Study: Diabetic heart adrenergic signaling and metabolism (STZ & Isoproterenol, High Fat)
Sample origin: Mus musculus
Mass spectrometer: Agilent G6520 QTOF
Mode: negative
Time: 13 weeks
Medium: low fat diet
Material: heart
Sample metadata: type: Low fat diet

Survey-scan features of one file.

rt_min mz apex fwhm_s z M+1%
9.70 182.922 1.1e3 30 - -
9.70 393.886 9.8e2 11 - -
9.70 637.196 9.0e2 56 - -
9.71 229.967 1.0e3 33 - -
9.71 204.061 1.0e3 6 - -
9.71 410.814 9.1e2 31 - -
9.71 1025.485 8.8e2 43 - -
9.71 969.535 8.5e2 43 - -
9.73 590.240 2.4e3 17 1 35
9.73 156.952 1.2e3 38 - -
9.73 380.966 8.0e2 20 - -
9.75 287.925 2.2e3 30 - -
9.75 138.053 1.7e3 13 - -
9.75 269.960 1.4e3 29 - -
9.75 327.225 1.1e3 92 - -
9.75 233.042 9.5e2 9 - -
9.75 208.063 8.0e2 17 - -
9.76 352.856 1.7e3 27 - -
9.76 345.884 1.4e3 34 - -
9.76 138.940 1.0e3 35 - -
9.76 272.083 8.1e2 15 - -
9.76 327.229 7.9e2 12 - -
9.76 354.849 7.7e2 29 - -
9.78 907.515 2.2e3 44 1 55
9.78 304.852 1.8e3 34 - -
9.78 400.862 1.2e3 22 - -
9.78 395.888 9.5e2 14 - -
9.78 465.120 9.4e2 11 - -
9.78 159.097 9.0e2 17 - -
9.78 387.877 8.0e2 7 - -
9.80 204.966 1.6e3 28 - -
9.80 393.889 1.2e3 28 - -
9.80 288.884 9.0e2 24 - -
9.80 820.487 8.2e2 22 - -
9.80 965.476 8.2e2 26 1 81
9.80 436.918 8.0e2 15 - -
9.81 228.927 3.7e3 30 - -
9.81 162.957 2.3e3 27 - -
9.81 465.112 1.1e3 8 - -
9.81 392.850 1.1e3 25 - -
